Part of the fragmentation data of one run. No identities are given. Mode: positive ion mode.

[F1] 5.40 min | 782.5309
strong (>30%): 368.3132 369.3155
medium (5-30%): 126.8961 251.0883 273.1444 302.0625 325.7065 365.1442 368.3628 370.3104 371.3080 388.8922 392.3003 437.1950 438.2014 439.1995 461.2444 463.2457 520.2688 534.6345 620.7529 626.7336 640.6827 648.3932 671.0750 680.4333 688.9268 746.6031

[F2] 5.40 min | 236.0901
strong (>30%): 64.9036 76.8990 94.0827 121.0632 127.0030 133.0428 135.0795 136.0883 152.9252 170.9753 177.0092 180.0948 184.9719 194.9396 198.9303 199.9266 200.1995 200.9432 209.9657 213.0840 216.9384 217.9397 217.9955 218.9303 220.2005 233.0321 234.2207
medium (5-30%): 97.9885

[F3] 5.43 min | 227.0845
strong (>30%): 63.0204 99.0250 102.0181 110.9712 122.9682 128.0168 138.9635 140.0520 143.0882 143.9579 145.0219 151.0081 156.0154 156.9708 163.0185 166.9596 174.9875 181.1187 184.9691 184.9992 192.9138 199.0448 202.9794 203.1458 205.1264 219.1779 222.9899 225.0350

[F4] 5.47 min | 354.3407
strong (>30%): 95.0868 106.0816 119.0845 129.0879 145.0670 153.1740 169.1004 187.9897 194.9080 196.9096 198.9326 204.1022 212.9189 219.0189 223.1711 224.0247 245.0490 266.9511 269.9296 272.9279 283.9024 294.9224 295.0864 306.2010 314.3922 315.1544 335.9373 338.1537

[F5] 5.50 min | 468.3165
strong (>30%): 104.1065 184.0728
medium (5-30%): 121.0721 123.1137 124.9972 128.1450 139.0140 147.1155 156.1470 165.0205 185.0748 186.0727 219.0334 226.1102 240.1048 241.0982 258.1083 258.2776 285.2476 288.9311 332.6750 352.8632 360.8623 361.3575 373.9075 388.3553 411.3450 450.2893

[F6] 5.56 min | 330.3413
strong (>30%): 102.0902 106.0895 107.0813 147.0790 171.0401 173.8897 200.9908 203.1027 224.1014 242.9419 261.9146 261.9919 268.2714 269.3149 270.2705 274.2826 284.3098 286.3167 288.9271 294.9216 311.3156 312.3228 313.2920 313.3253 328.3137 328.3641
medium (5-30%): 276.8976 311.7695

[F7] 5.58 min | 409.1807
strong (>30%): 111.0400 112.9977 138.9944 140.9498 147.0470 179.0417 181.9811 187.1093 198.0493 203.1026 211.2065 230.9384 255.0270 259.0832 287.8563 290.8980 300.8430 306.9035 312.8731 313.3271 333.8651 359.3405 363.8867 368.3164 370.8705 381.3506 389.3781 399.0968

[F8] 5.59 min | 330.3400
strong (>30%): 95.0690 101.0258 103.0954 106.0856 107.0319 107.0854 149.0562 161.1215 172.9285 173.1011 184.0699 195.7997 200.1091 202.1909 206.8643 215.9881 222.9268 230.2498 237.0965 268.9950 269.0276 270.2853 272.3293 273.1374 275.8956 286.3061 312.3291 330.3354

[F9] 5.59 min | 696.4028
strong (>30%): 100.0049 152.0457 320.0769 402.1622 437.1913 438.1919 454.1700 579.3255 580.3417 640.4635
medium (5-30%): 46.0723 79.9618 100.0480 123.0450 147.0886 163.1069 233.1197 250.0803 257.2584 265.0980 282.2417 286.0971 338.0905 490.2632 519.1570 543.4844 548.7662 663.1216

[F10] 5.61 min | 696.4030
strong (>30%): 437.1903 438.1978 454.1709 640.4575
medium (5-30%): 141.0800 184.0721 221.0454 250.2915 281.2873 286.1113 304.2060 310.0934 320.0988 322.1624 398.1471 418.7354 425.3018 453.1555 522.1349 542.4911 545.5243 561.3433 570.9554 580.3350 602.7531 615.7973 634.3298 650.1010

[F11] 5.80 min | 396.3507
strong (>30%): 336.3246 396.3457
medium (5-30%): 88.0740 109.1037 124.9965 136.9310 147.0815 149.1195 167.9691 179.1430 204.0648 226.8941 229.0413 233.1108 244.0718 246.9857 260.9179 271.1231 275.1696 291.1357 335.1241 337.3285 338.3542 349.2776 352.3174 354.9131 381.3122 394.3354

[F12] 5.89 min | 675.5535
strong (>30%): 502.5000 520.5082 521.5090
medium (5-30%): 104.1036 109.0995 258.1173 263.1554 265.1369 274.1508 303.1173 305.2473 322.0265 333.2405 346.2249 384.9715 386.8744 396.3386 397.3672 503.5024 508.2481 517.4230 518.5022 519.4927 525.1660 526.1407 554.1284 555.4588 560.2740

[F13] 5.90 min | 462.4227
strong (>30%): 104.1067 215.0655 323.8422 325.2288 351.0400 352.3256 356.3463 357.3575 368.1333 400.3722 401.3784 408.0872
medium (5-30%): 195.9696 224.9150 261.1073 270.9526 300.3017 312.3141 312.9717 323.2519 325.2808 359.8686 375.3658 386.2956 392.1541 397.3783 446.1748 447.7264

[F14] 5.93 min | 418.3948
strong (>30%): 356.3510 418.3896
medium (5-30%): 119.0858 120.0874 132.1030 312.3264 313.3287 357.3554 358.3543
weak (<5%): 115.0837 139.0323 146.1172 150.0392 240.1202 256.2664 268.3007 294.3137 302.8617 313.3665 319.0679 328.4080 354.3376 359.4431 360.3940 400.3754 401.3728 416.2567 416.3470

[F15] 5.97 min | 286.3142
strong (>30%): 94.9838 108.0344 112.9937 117.9346 118.9237 123.8783 131.0862 136.9318 137.1320 147.1129 153.0211 173.9975 180.0573 184.9826 193.0986 195.9559 196.9706 198.9687 204.9467 226.9242 235.9987 239.1747 244.9303 257.2651 267.9590 268.3007 284.2237 284.2942

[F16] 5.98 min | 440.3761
strong (>30%): 440.3701
medium (5-30%): 93.9360 166.9986 173.1326 175.9784 176.0945 184.0707 185.0717 196.0753 253.0932 258.2803 265.8693 266.3138 272.8910 287.2054 293.1855 297.0602 299.2554 300.2706 338.3425 343.8972 359.7893 378.8625 380.3562 382.3674 426.3845 437.1741 438.1951

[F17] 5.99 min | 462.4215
strong (>30%): 319.2165 351.0362 356.3525 357.3591 400.3752 407.0988
medium (5-30%): 104.1096 125.0920 141.1294 177.0287 182.0670 195.0629 215.1647 221.0333 281.0968 288.1567 314.2009 335.1545 338.8626 341.9856 350.0100 352.3199 356.1706 359.8648 370.8324 386.8860 401.4327 419.3701

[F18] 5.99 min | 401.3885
strong (>30%): 338.3398
medium (5-30%): 102.0901 104.1096 184.0688 223.0635 232.1460 244.7557 260.9081 272.1095 321.3367 339.3437 346.0620 347.3990 382.3615 399.3694
weak (<5%): 109.1036 117.0505 118.0860 136.9293 138.9288 192.0743 228.2442 295.0855 298.3162 304.1917 310.3067 317.1294 353.1625

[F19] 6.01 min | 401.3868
strong (>30%): 338.3406 339.3442
medium (5-30%): 102.0894 150.1096 294.3151 335.1633 336.3241 337.3283 382.3683 383.3717 399.3639
weak (<5%): 88.0758 104.0995 132.0694 135.0460 157.0177 158.0437 165.0202 184.0692 223.1407 282.2719 304.7852 307.9881 320.3312 338.2649 341.3643 353.1638 370.9780

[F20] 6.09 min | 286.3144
strong (>30%): 103.0633 112.9931 122.9923 136.9308 139.0275 144.0676 146.9321 154.9396 179.9747 180.9580 184.0694 184.0863 187.1450 198.9656 222.9005 228.9753 240.1078 243.9104
medium (5-30%): 118.9173 129.0697 137.0250 159.9902 161.1016 162.9523 167.0888 186.0962 242.2731 268.0112

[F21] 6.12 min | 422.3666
strong (>30%): 130.9793 143.0928 145.1367 149.0951 150.0976 183.0671 256.2606 338.9218 352.3178 357.3551 358.3088 388.8414 404.4117 413.4977 419.3943 420.1654 420.3893
medium (5-30%): 133.0635 155.0057 190.1418 235.2264 246.9923 257.2647 273.1346 297.0676 314.3435 363.3336 403.3605

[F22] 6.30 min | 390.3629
strong (>30%): 104.0123 119.0799 121.0216 136.9248 154.9437 154.9660 162.1129 193.9840 209.1479 254.8748 256.2677 257.2702 267.3017 281.0737 282.9375 285.3246 287.1349 287.1855 298.3092 299.3154 328.3168 342.3379 357.2288 390.3591
medium (5-30%): 180.0840 269.1649 372.3050 377.1446

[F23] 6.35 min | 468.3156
strong (>30%): 313.2715 466.3876
medium (5-30%): 98.0967 148.0624 158.0338 159.1132 173.0201 179.0365 200.1965 210.0833 237.0078 247.1138 271.2653 296.2929 298.1308 300.8742 314.2750 326.1729 331.9383 333.2260 334.2179 359.7328 365.1437 372.0400 384.1642 388.2387 451.3109 452.3721

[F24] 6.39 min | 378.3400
strong (>30%): 105.0718 111.9978 117.0355 122.9083 135.0460 136.9331 146.1061 149.0903 153.0062 154.9361 171.1129 177.1254 184.0773 185.1339 196.0030 198.2229 254.8778 266.2911 270.9886 277.9146 284.8911 295.0787 298.8558 312.9013 325.1570 332.2137 339.1373 376.3876

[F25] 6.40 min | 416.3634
strong (>30%): 256.2636 257.2652
medium (5-30%): 96.1133 102.0982 123.1134 133.1023 161.0812 166.1093 199.1116 235.1253 240.0396 244.2581 257.2935 258.8624 275.0308 300.1363 317.0808 324.3312 325.3246 344.3954 346.1212 352.9446 356.3566 357.3413 358.3571 368.3488 387.6963 398.3297

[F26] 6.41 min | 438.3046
strong (>30%): 266.2838
medium (5-30%): 98.9861 267.2856 284.2954 285.3054 364.2556 420.3226
weak (<5%): 66.0672 119.0863 122.0411 147.1176 155.0114 163.1146 181.0273 204.0420 252.1512 259.1153 260.1377 268.2901 292.1444 315.1712 319.9704 332.8558 345.1747 353.3596 390.2972 420.2888 421.3293

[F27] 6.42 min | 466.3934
strong (>30%): 466.3871
medium (5-30%): 168.0705 327.2868
weak (<5%): 91.9153 97.0652 104.1117 110.0760 144.0745 155.0105 176.1051 196.0747 222.0666 222.7844 261.0527 277.9777 279.0381 279.3323 290.0778 296.2912 305.6679 328.2882 383.1612 419.1636 427.0255 434.9659 448.3580 448.8762 464.3087

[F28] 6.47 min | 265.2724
strong (>30%): 74.9907 119.0952 125.0233 132.0445 132.1012 132.1199 152.0215 152.9499 182.0808 217.0744 219.1099 224.8289 230.9236 234.8452 234.9489 253.9423 256.2624 257.2521
medium (5-30%): 165.9979 191.9644 198.9184 198.9576 205.7734 209.1107 228.2506 229.0145 237.1031 241.0024

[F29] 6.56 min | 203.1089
strong (>30%): 105.0719 110.9836 117.0674 121.0690 129.0719 131.9802 132.0558 136.9923 141.0728 142.0691 142.9500 143.0785 145.0634 146.0694 155.0898 160.0505 161.0950 167.0398 177.0276 187.1387 193.0626
medium (5-30%): 120.8750 129.9932

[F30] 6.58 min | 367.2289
strong (>30%): 98.9734 107.0876 109.1058 119.0864 122.0983 129.0651 133.1116 136.1277 147.1201 180.9097 183.1127 193.9979 196.9929 213.0810 227.0530 239.1224 250.9459 256.2707 264.9105 281.8846 282.9007 288.1334 290.8983 310.3105 323.1985 338.8777 347.2585 362.1742

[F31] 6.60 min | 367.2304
strong (>30%): 104.9801 107.0814 109.1016 118.9237 122.0148 131.1021 149.0345 181.1077 183.0293 187.1340 188.1395 195.1113 202.1629 209.1335 214.0518 214.1595 216.9072 274.2202 291.2071 294.3141 307.2036 310.3081 311.3098 312.3249 315.1150 324.3258 339.2036 348.2599

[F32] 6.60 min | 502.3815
strong (>30%): 200.2008
medium (5-30%): 85.8649 95.0459 102.0902 104.1059 119.0864 122.9746 145.9957 157.9014 201.2023 201.2364 273.2527 327.2876 335.0077 341.2286 342.3023 366.3066 380.1712 382.9608 401.2498 417.1942 419.8675 431.2367 445.2646 447.2412 451.3365 459.2462 460.2579

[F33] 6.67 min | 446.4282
strong (>30%): 340.3539 384.3808 385.3861
medium (5-30%): 105.0658 111.1177 140.0683 145.0983 146.1209 154.1253 159.0983 160.0782 162.0901 178.0612 265.8858 281.1905 284.1499 284.2950 285.1801 303.2007 322.0803 335.1242 339.1266 382.3772 401.1104 406.1212 429.4419 438.1911 444.3887

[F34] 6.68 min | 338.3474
strong (>30%): 124.0466 124.9988 136.9328 148.1085 149.0103 150.9980 154.9412 155.0403 156.0325 168.0877 175.0327 184.0721 189.1610 222.9627 242.9266 243.9165 252.0282 255.0463 255.1512 264.2635 266.2946 272.9109 294.9048 300.0780 313.2043 313.8699 316.9894 335.0077

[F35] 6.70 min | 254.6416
strong (>30%): 107.0833 117.9970 118.9214 121.0411 131.0860 132.9026 133.0999 136.9292 137.0573 160.9928 165.1300 179.1375 186.1365 188.0218 193.1259 197.0233 201.8658 211.1370 212.9733 214.2203 218.9210 234.9270 234.9522 235.9555 236.9372 237.9793 238.1450 252.9467

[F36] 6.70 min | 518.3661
strong (>30%): 104.1058 146.9800 459.2818 516.3783
medium (5-30%): 56.0827 99.0425 104.1218 112.0757 116.0327 132.1105 145.1004 184.0744 196.0056 217.1296 241.1779 264.0335 265.2825 295.3246 302.1622 303.8586 353.2921 391.8624 427.1855 458.2923 460.2867 461.2905 473.2556 518.3689

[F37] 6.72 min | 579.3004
strong (>30%): 301.1398
medium (5-30%): 98.9811 102.0860 104.1054 110.0883 147.1125 151.0001 155.0103 156.0445 178.0687 215.2052 238.0220 246.0858 256.2733 265.1592 268.2221 302.1438 303.1515 323.2835 341.3133 368.2320 368.3083 372.1544 453.1585 465.2683 508.8483 516.4454 540.3277

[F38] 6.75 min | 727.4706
strong (>30%): 199.0694 259.1759 291.2337 312.1697 339.2852 354.2159 381.2106 390.2772 499.0704 560.9092 574.5180 606.7529 654.4886
medium (5-30%): 143.9384 161.0987 257.1051 273.1405 301.2086 374.2296 405.3672 425.3875 453.3112 457.2878 584.7573 639.2778 663.2903 676.1583 686.1664

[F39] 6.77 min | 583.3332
strong (>30%): 121.1025 154.9411 155.0091 156.0100 158.8850 163.1095 167.1786 184.0737 204.1415 223.1348 267.2684 341.3023 354.8717 442.6737 518.7812
medium (5-30%): 128.8978 136.1345 137.1319 139.0062 181.2146 261.0320 281.1869 316.1854 399.2917 421.8135 519.3476 537.2953 555.3557

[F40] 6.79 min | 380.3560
strong (>30%): 118.9193 119.0864 136.9315 140.9264 144.1104 149.0952 154.9431 172.0822 181.9840 214.0401 223.1469 232.9256 235.1529 250.9242 260.8922 287.1416 292.9066 312.8769 315.2138 315.3586 328.8799 330.3893 336.9033 341.2249 348.2933 348.8688 349.8726 378.1920

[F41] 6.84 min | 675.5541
strong (>30%): 502.4998 520.5071 521.5095
medium (5-30%): 135.1154 156.0409 264.2712 281.2578 503.4940 536.5038
weak (<5%): 51.0093 97.1025 131.0679 171.1025 256.2674 265.2827 280.2703 291.2375 331.2321 352.7168 384.2149 423.8667 430.6708 460.7442 485.7511 516.4960 554.7935 613.3511 624.4048

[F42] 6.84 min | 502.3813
strong (>30%): 200.2005 461.2631
medium (5-30%): 102.0942 104.1056 108.8587 118.0490 120.9664 129.0876 165.1992 195.0074 201.2031 253.1407 265.2536 274.2761 277.2155 286.9292 299.9124 317.1694 341.3165 342.8359 362.8745 400.3297 401.8075 443.2549 461.3293 462.2649 482.3729 500.3810

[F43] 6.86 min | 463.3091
strong (>30%): 294.3143 312.3201
medium (5-30%): 99.0108 110.0550 111.1071 118.9192 127.0348 133.1015 142.0289 155.0095 155.0698 167.1913 199.0910 218.0723 268.1051 271.0900 279.6912 282.1147 295.3177 297.7769 310.3170 313.3235 313.3616 343.2003 375.2730 405.3148 448.3149 461.4955

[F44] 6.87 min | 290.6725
strong (>30%): 97.0985 118.9170 126.1330 136.9292 146.9800 158.9275 168.9188 169.0377 172.9562 174.9535 184.0718 192.9656 199.7828 210.9694 223.8751 228.9745 233.1652 234.1107 239.9316 239.9563 253.1532 264.0497 274.2264 275.0405 288.3000

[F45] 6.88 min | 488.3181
strong (>30%): 176.9901 445.2678
medium (5-30%): 54.8945 120.9667 143.0664 145.9948 160.0749 165.0917 175.7911 178.0005 195.0037 220.9324 241.1440 290.9251 326.6723 331.8331 365.2940 379.2020 427.2558 431.2734 447.2775 448.4042 461.2408 465.2310 471.3884 472.4426 473.2730 480.2607

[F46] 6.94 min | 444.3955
strong (>30%): 160.0765 284.2929
medium (5-30%): 127.8298 136.8666 140.9523 148.0697 150.0853 154.0932 205.2143 220.9506 223.1438 227.0260 228.2022 269.2008 313.1900 314.0636 318.1763 320.2338 326.2089 332.2538 346.8582 349.2924 368.8818 383.1864 385.3797 401.1779 413.2061 416.0005

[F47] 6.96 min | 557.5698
strong (>30%): 256.2614 257.2710 284.2953
medium (5-30%): 98.0968 104.1089 117.1109 138.0956 158.9654 184.0704 197.0571 280.2407 285.2928 288.9206 318.3077 424.8790 451.8057 464.8135 467.2481 471.5098 482.2115 485.2343 487.1947 487.2820 499.2801 499.3380 501.2886 528.3660 555.3983

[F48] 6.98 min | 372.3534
strong (>30%): 370.4028
medium (5-30%): 106.0814 107.0875 117.0635 126.0617 174.1848 184.0774 189.0762 198.2231 202.2204 208.2083 226.0680 231.2500 252.9130 256.2643 258.2759 275.9983 284.3007 310.8818 311.2932 312.2954 312.3300 313.3238 324.9529 325.3294 326.3296 353.3934 370.6795

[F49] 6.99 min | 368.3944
strong (>30%): 93.0706 112.0210 116.0607 136.9318 158.9929 163.0436 174.1863 175.9812 177.9909 184.2151 190.1635 195.1103 202.2137 212.2345 213.1535 230.2462 258.2822 283.0913 283.1917 286.2996 311.2910 311.3238 313.3270 330.2267 340.9971 362.7345
medium (5-30%): 86.0788 309.3267

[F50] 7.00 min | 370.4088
strong (>30%): 116.0584 174.1879 202.2157 230.2447 275.1693 324.3290
medium (5-30%): 106.0813 140.0516 164.1016 169.0921 169.1180 175.1061 178.9991 184.2016 215.0188 243.8851 259.1440 303.8344 305.0456 312.3290 321.0776 329.1790 329.8072 352.3917 354.8865 368.3125 368.3851 368.4366

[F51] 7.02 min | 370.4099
strong (>30%): 125.0075 135.0784 141.0940 183.7968 184.0665 185.0906 188.1582 190.9706 202.2127 213.9149 219.0153 224.0836 230.2407 233.0500 236.2337 240.9032 254.2463 256.2517 258.2752 259.2786 287.3099 310.7834 312.3196 313.3377 316.9950 318.8541 352.3925 368.4196

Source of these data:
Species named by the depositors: Bryozoan and Tunicates
MS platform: maXis
Preparation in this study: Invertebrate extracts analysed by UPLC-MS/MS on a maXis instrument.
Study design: Extracts of bryozoan and tunicate invertebrates from a reef were profiled by UPLC-MS/MS for molecular networking.
Material: invertebrate extract (bryozoan or tunicate)
Method: UPLC-MS/MS, maXis
Project: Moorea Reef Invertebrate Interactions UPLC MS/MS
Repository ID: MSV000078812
